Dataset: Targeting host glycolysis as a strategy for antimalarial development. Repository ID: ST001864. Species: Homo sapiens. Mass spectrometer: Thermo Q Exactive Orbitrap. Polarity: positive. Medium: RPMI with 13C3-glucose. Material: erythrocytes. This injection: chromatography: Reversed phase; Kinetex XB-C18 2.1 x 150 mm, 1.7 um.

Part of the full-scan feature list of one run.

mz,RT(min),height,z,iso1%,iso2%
165.938,1.74,2.7e5,-,-,-
210.116,1.74,2.3e5,-,-,-
255.989,1.74,1.8e5,-,-,-
664.116,1.75,3.1e5,-,-,-
230.983,1.75,2.9e5,-,-,-
198.957,1.75,1.9e5,-,-,-
154.947,1.75,6.0e4,-,-,-
241.155,1.76,2.8e5,-,-,-
239.975,1.76,1.8e5,-,-,-
177.949,1.76,1.1e5,-,-,-
182.942,1.76,7.7e4,-,-,-
169.089,1.76,6.3e4,-,-,-
157.030,1.77,2.7e5,-,-,-
173.078,1.77,1.8e5,-,-,-
158.042,1.77,9.4e4,-,-,-
299.962,1.77,7.4e4,-,-,-
251.185,1.77,6.3e4,-,-,-
302.960,1.78,7.0e4,-,-,-
69.071,1.80,1.8e5,-,-,-
159.076,1.80,1.6e5,-,-,-
303.953,1.80,1.3e5,-,-,-
180.946,1.81,3.0e5,-,-,-
470.144,1.81,2.1e5,-,-,-
147.044,1.81,1.7e5,-,-,-
161.092,1.81,1.6e5,-,-,-
139.050,1.81,1.4e5,-,-,-
183.085,1.81,1.4e5,-,-,-
74.062,1.81,1.0e5,-,-,-
240.109,1.81,8.3e4,-,-,-
182.093,1.81,4.0e4,-,-,-
229.155,1.82,1.7e5,-,-,-
370.053,1.82,1.4e5,-,-,-
112.051,1.82,7.1e4,-,-,-
195.102,1.82,5.9e4,-,-,-
176.976,1.83,6.9e4,-,-,-
145.122,1.83,6.2e4,-,-,-
122.060,1.84,2.4e5,-,-,-
167.487,1.84,2.1e5,-,-,-
117.005,1.84,1.8e5,-,-,-
126.103,1.84,1.4e5,-,-,-
108.001,1.84,1.3e5,-,-,-
168.077,1.84,6.0e4,-,-,-
232.519,1.85,6.7e4,-,-,-
171.102,1.85,4.7e4,-,-,-
279.009,1.87,1.5e5,-,-,-
153.066,1.87,1.1e5,-,-,-
236.975,1.88,3.1e5,-,-,-
98.513,1.88,3.0e5,-,-,-
117.066,1.88,2.0e5,-,-,-
223.968,1.88,1.5e5,-,-,-
129.514,1.88,1.4e5,-,-,-
139.021,1.88,1.4e5,-,-,-
107.050,1.88,7.4e4,-,-,-
134.979,1.88,6.8e4,-,-,-
240.001,1.88,6.1e4,-,-,-
204.000,1.89,3.3e5,-,-,-
122.060,1.89,2.6e5,-,-,-
85.065,1.89,1.5e5,-,-,-
126.972,1.89,7.6e4,-,-,-
158.986,1.89,6.9e4,-,-,-
248.148,1.89,6.5e4,-,-,-
146.118,1.89,6.3e4,-,-,-
146.044,1.89,6.3e4,-,-,-
213.185,1.89,6.2e4,-,-,-
164.079,1.89,6.0e4,-,-,-
159.007,1.89,5.3e4,-,-,-
178.090,1.89,5.1e4,-,-,-
303.059,1.89,4.4e4,-,-,-
213.959,1.90,2.8e5,-,-,-
209.965,1.90,1.7e5,-,-,-
161.092,1.90,1.6e5,-,-,-
160.116,1.90,1.3e5,-,-,-
175.119,1.90,6.5e4,-,-,-
135.928,1.90,6.2e4,-,-,-
275.915,1.90,5.5e4,-,-,-
222.113,1.91,1.6e5,-,-,-
118.943,1.91,1.4e5,-,-,-
363.253,1.91,6.5e4,-,-,-
125.965,1.91,5.5e4,-,-,-
175.108,1.91,3.8e4,-,-,-
340.871,1.92,1.2e5,-,-,-
307.083,1.92,6.8e4,-,-,-
109.001,1.93,1.3e5,-,-,-
143.034,1.93,1.3e5,-,-,-
74.063,1.94,1.3e5,-,-,-
165.938,1.94,5.6e4,-,-,-
197.154,1.94,5.1e4,-,-,-
153.055,1.94,4.1e4,-,-,-
196.952,1.95,1.1e5,-,-,-
266.233,1.95,8.8e4,-,-,-
356.076,1.95,4.0e4,-,-,-
253.990,1.96,1.3e5,-,-,-
157.170,1.96,6.6e4,-,-,-
193.159,1.96,5.8e4,-,-,-
377.262,1.96,5.2e4,-,-,-
65.002,1.97,5.3e4,-,-,-
122.060,1.98,2.6e5,-,-,-
120.528,1.98,2.3e5,-,-,-
165.983,1.98,1.0e5,-,-,-
93.038,1.98,7.6e4,-,-,-
117.070,1.98,5.3e4,-,-,-
148.039,1.98,5.1e4,-,-,-
110.020,1.99,1.8e5,-,-,-
109.522,1.99,1.3e5,-,-,-
134.979,1.99,7.7e4,-,-,-
193.930,1.99,6.0e4,-,-,-
172.952,1.99,4.3e4,-,-,-
344.091,2.00,1.5e5,-,-,-
225.939,2.00,1.2e5,-,-,-
111.985,2.00,1.0e5,-,-,-
167.082,2.00,6.1e4,-,-,-
108.001,2.03,1.4e5,-,-,-
168.962,2.03,1.3e5,-,-,-
261.110,2.03,1.1e5,-,-,-
149.020,2.03,6.9e4,-,-,-
144.081,2.03,5.3e4,-,-,-
128.933,2.03,4.8e4,-,-,-
65.002,2.03,3.8e4,-,-,-
275.095,2.04,1.3e5,-,-,-
111.092,2.04,7.9e4,-,-,-
191.954,2.04,7.7e4,-,-,-
129.053,2.04,7.2e4,-,-,-
158.118,2.04,4.6e4,-,-,-
314.084,2.05,1.2e5,-,-,-
179.048,2.05,1.2e5,-,-,-
256.081,2.05,1.0e5,-,-,-
120.528,2.07,3.2e5,-,-,-
122.060,2.07,2.6e5,-,-,-
117.006,2.07,1.8e5,-,-,-
108.001,2.07,1.6e5,-,-,-
78.990,2.07,1.5e5,-,-,-
78.014,2.07,1.3e5,-,-,-
72.938,2.07,1.1e5,-,-,-
161.060,2.07,5.3e4,-,-,-
164.071,2.07,4.2e4,-,-,-
248.148,2.07,4.0e4,-,-,-
89.508,2.08,2.2e5,-,-,-
217.957,2.08,1.2e5,-,-,-
232.980,2.08,1.0e5,-,-,-
109.001,2.08,1.0e5,-,-,-
126.494,2.08,9.9e4,-,-,-
245.078,2.08,4.8e4,-,-,-
139.087,2.08,4.7e4,-,-,-
90.508,2.09,3.3e5,-,-,-
322.107,2.09,1.8e5,-,-,-
98.014,2.09,1.2e5,-,-,-
150.063,2.09,9.4e4,-,-,-
109.076,2.09,7.3e4,-,-,-
129.054,2.10,9.6e4,-,-,-
251.201,2.10,9.4e4,-,-,-
125.964,2.10,7.5e4,-,-,-
138.066,2.10,7.4e4,-,-,-
238.071,2.12,1.0e5,-,-,-
227.201,2.12,8.5e4,-,-,-
155.070,2.12,7.7e4,-,-,-
195.138,2.12,4.4e4,-,-,-
246.977,2.13,1.4e5,-,-,-
192.160,2.13,1.1e5,-,-,-
155.974,2.13,1.1e5,-,-,-
171.076,2.13,7.4e4,-,-,-
70.515,2.13,5.1e4,-,-,-
152.032,2.14,8.0e4,-,-,-
146.118,2.14,4.0e4,-,-,-
101.108,2.15,7.8e4,-,-,-
76.999,2.16,1.0e5,-,-,-
128.082,2.16,7.7e4,-,-,-
171.102,2.17,9.2e4,-,-,-
182.942,2.17,7.0e4,-,-,-
79.041,2.18,2.3e5,-,-,-
131.053,2.18,1.6e5,-,-,-
229.975,2.19,9.4e4,-,-,-
185.092,2.19,8.0e4,-,-,-
140.962,2.20,1.6e5,-,-,-
72.938,2.20,1.0e5,-,-,-
266.233,2.20,9.6e4,-,-,-
185.117,2.20,8.8e4,-,-,-
139.963,2.20,8.8e4,-,-,-
147.044,2.20,8.6e4,-,-,-
129.953,2.20,8.2e4,-,-,-
181.086,2.20,8.0e4,-,-,-
193.159,2.20,7.4e4,-,-,-
189.127,2.20,6.9e4,-,-,-
195.968,2.20,6.9e4,-,-,-
75.058,2.20,6.4e4,-,-,-
245.079,2.21,8.0e4,-,-,-
138.066,2.21,7.3e4,-,-,-
131.086,2.21,6.4e4,-,-,-
167.070,2.21,6.1e4,-,-,-
153.956,2.22,3.1e5,-,-,-
100.015,2.22,3.1e5,-,-,-
118.943,2.22,1.8e5,-,-,-
202.988,2.22,1.7e5,-,-,-
136.953,2.22,1.4e5,-,-,-
122.020,2.22,8.7e4,-,-,-
101.097,2.22,8.3e4,-,-,-
154.942,2.22,6.4e4,-,-,-
158.118,2.22,6.2e4,-,-,-
372.101,2.23,9.1e4,-,-,-
154.086,2.23,6.8e4,-,-,-
118.050,2.23,6.6e4,-,-,-
79.520,2.23,5.8e4,-,-,-
91.505,2.25,1.4e5,-,-,-
172.097,2.25,6.6e4,-,-,-
102.128,2.26,7.5e4,-,-,-
100.113,2.26,7.4e4,-,-,-
116.967,2.27,2.3e5,-,-,-
140.996,2.27,2.1e5,-,-,-
233.113,2.27,1.3e5,-,-,-
126.972,2.27,1.2e5,-,-,-
213.923,2.27,1.1e5,-,-,-
142.967,2.27,9.8e4,-,-,-
114.957,2.27,9.6e4,-,-,-
215.912,2.27,8.5e4,-,-,-
195.993,2.28,9.8e4,-,-,-
128.082,2.28,7.8e4,-,-,-
169.159,2.28,7.7e4,-,-,-
129.054,2.30,1.0e5,-,-,-
142.991,2.30,1.0e5,-,-,-
109.522,2.31,8.3e4,-,-,-
181.159,2.31,7.3e4,-,-,-
98.962,2.32,2.2e5,-,-,-
101.108,2.32,7.6e4,-,-,-
112.956,2.32,7.0e4,-,-,-
165.983,2.32,6.3e4,-,-,-
156.966,2.33,3.3e5,-,-,-
90.948,2.33,2.4e5,-,-,-
236.939,2.33,1.5e5,-,-,-
159.962,2.33,1.2e5,-,-,-
124.076,2.33,8.3e4,-,-,-
132.115,2.34,9.3e4,-,-,-
227.983,2.34,9.1e4,-,-,-
181.988,2.34,8.1e4,-,-,-
145.069,2.34,7.4e4,-,-,-
167.082,2.34,7.0e4,-,-,-
137.071,2.34,6.7e4,-,-,-
187.960,2.35,6.9e4,-,-,-
223.988,2.35,6.2e4,-,-,-
120.981,2.36,7.5e4,-,-,-
86.033,2.36,6.5e4,-,-,-
163.965,2.37,2.3e5,-,-,-
145.955,2.37,2.0e5,-,-,-
89.941,2.37,1.8e5,-,-,-
204.967,2.37,1.3e5,-,-,-
72.938,2.37,1.1e5,-,-,-
161.012,2.37,9.6e4,-,-,-
129.954,2.37,9.5e4,-,-,-
129.054,2.37,8.1e4,-,-,-
183.081,2.37,7.9e4,-,-,-
142.098,2.37,7.6e4,-,-,-
79.054,2.37,7.5e4,-,-,-
167.070,2.37,7.4e4,-,-,-
149.961,2.37,6.9e4,-,-,-
100.073,2.37,6.9e4,-,-,-
115.059,2.37,6.3e4,-,-,-
164.079,2.40,7.3e4,-,-,-
241.884,2.40,7.3e4,-,-,-
140.951,2.41,2.3e5,-,-,-
102.128,2.41,8.2e4,-,-,-
138.066,2.41,7.5e4,-,-,-
116.079,2.41,6.9e4,-,-,-
163.148,2.41,6.6e4,-,-,-
78.014,2.41,6.4e4,-,-,-
253.991,2.41,6.0e4,-,-,-
159.065,2.41,5.9e4,-,-,-
111.969,2.42,1.8e5,-,-,-
258.886,2.42,1.8e5,-,-,-
326.057,2.42,9.7e4,-,-,-
135.970,2.42,7.2e4,-,-,-
251.201,2.42,7.0e4,-,-,-
308.081,2.43,2.5e5,-,-,-
613.159,2.43,1.8e5,-,-,-
108.959,2.43,9.4e4,-,-,-
154.086,2.43,7.3e4,-,-,-
317.115,2.44,6.9e4,-,-,-
118.968,2.45,1.9e5,-,-,-
146.982,2.45,8.4e4,-,-,-
189.128,2.45,7.5e4,-,-,-
129.055,2.45,7.0e4,-,-,-
129.979,2.45,5.9e4,-,-,-
120.024,2.46,8.6e4,-,-,-
111.985,2.47,9.4e4,-,-,-
139.087,2.47,6.3e4,-,-,-
150.014,2.48,6.9e4,-,-,-
110.021,2.50,1.9e5,-,-,-
144.982,2.50,1.5e5,-,-,-
227.983,2.50,1.0e5,-,-,-
121.967,2.50,9.2e4,-,-,-
392.287,2.50,6.8e4,-,-,-
131.113,2.50,6.3e4,-,-,-
159.065,2.50,6.0e4,-,-,-
232.980,2.50,5.6e4,-,-,-
100.015,2.51,3.3e5,-,-,-
79.030,2.51,3.0e5,-,-,-
303.884,2.51,1.8e5,-,-,-
112.967,2.51,1.3e5,-,-,-
179.972,2.51,1.2e5,-,-,-
275.889,2.51,1.1e5,-,-,-
158.986,2.51,9.1e4,-,-,-
129.952,2.51,7.1e4,-,-,-
82.538,2.51,6.9e4,-,-,-
303.059,2.51,6.8e4,-,-,-
130.123,2.52,8.6e4,-,-,-
187.960,2.52,6.2e4,-,-,-
219.174,2.52,6.1e4,-,-,-
126.067,2.52,5.7e4,-,-,-
201.008,2.53,1.9e5,-,-,-
217.003,2.53,8.7e4,-,-,-
158.972,2.53,8.2e4,-,-,-
181.086,2.53,7.0e4,-,-,-
120.981,2.55,8.8e4,-,-,-
125.964,2.55,7.3e4,-,-,-
245.078,2.55,7.1e4,-,-,-
149.045,2.55,6.6e4,-,-,-
88.005,2.56,8.9e4,-,-,-
241.216,2.57,7.4e4,-,-,-
137.071,2.57,6.8e4,-,-,-
195.994,2.58,8.2e4,-,-,-
173.081,2.58,5.9e4,-,-,-
112.018,2.59,2.5e5,-,-,-
138.066,2.59,7.4e4,-,-,-
129.054,2.61,8.3e4,-,-,-
232.980,2.62,6.2e4,-,-,-
136.953,2.62,5.2e4,-,-,-
128.971,2.63,9.9e4,-,-,-
108.959,2.63,6.9e4,-,-,-
189.128,2.63,6.3e4,-,-,-
87.526,2.64,6.8e4,-,-,-
108.081,2.64,6.5e4,-,-,-
255.232,2.65,5.2e4,-,-,-
159.965,2.67,1.5e5,-,-,-
129.952,2.67,6.4e4,-,-,-
181.086,2.67,6.3e4,-,-,-
131.070,2.67,6.0e4,-,-,-
86.033,2.67,5.8e4,-,-,-
82.538,2.70,6.9e4,-,-,-
303.058,2.71,5.9e4,-,-,-
185.901,2.72,1.0e5,-,-,-
116.002,2.72,8.3e4,-,-,-
81.020,2.72,8.3e4,-,-,-
158.003,2.72,8.1e4,-,-,-
104.043,2.72,7.9e4,-,-,-
120.056,2.72,6.9e4,-,-,-
167.056,2.72,6.9e4,-,-,-
165.983,2.72,6.0e4,-,-,-
193.953,2.72,5.6e4,-,-,-
158.118,2.72,5.5e4,-,-,-
133.975,2.73,1.6e5,-,-,-
91.028,2.73,1.3e5,-,-,-
135.970,2.75,5.7e4,-,-,-
215.912,2.76,3.3e5,-,-,-
187.917,2.76,1.6e5,-,-,-
79.001,2.76,8.3e4,-,-,-
203.912,2.76,7.0e4,-,-,-
126.956,2.77,1.9e5,-,-,-
105.037,2.77,1.5e5,-,-,-
275.915,2.77,1.4e5,-,-,-
290.899,2.77,9.0e4,-,-,-
101.509,2.77,8.6e4,-,-,-
171.102,2.77,8.4e4,-,-,-
233.922,2.77,8.0e4,-,-,-
273.963,2.77,7.7e4,-,-,-
205.097,2.77,7.1e4,-,-,-
158.986,2.77,6.9e4,-,-,-
139.018,2.77,6.8e4,-,-,-
153.139,2.77,5.7e4,-,-,-
79.055,2.77,5.7e4,-,-,-
175.112,2.77,5.7e4,-,-,-
236.975,2.78,8.2e4,-,-,-
165.983,2.79,5.9e4,-,-,-
133.105,2.79,5.8e4,-,-,-
234.956,2.80,1.2e5,-,-,-
183.113,2.80,5.8e4,-,-,-
195.993,2.83,6.3e4,-,-,-
154.061,2.86,6.8e4,-,-,-
301.957,2.86,5.5e4,-,-,-
291.907,2.86,4.9e4,-,-,-
148.097,2.87,6.8e4,-,-,-
97.077,2.87,5.6e4,-,-,-
209.190,2.87,5.5e4,-,-,-
129.054,2.88,8.1e4,-,-,-
293.907,2.88,6.9e4,-,-,-
329.005,2.88,5.8e4,-,-,-
519.138,2.88,5.7e4,-,-,-
103.051,2.89,5.9e4,-,-,-
152.128,2.90,7.2e4,-,-,-
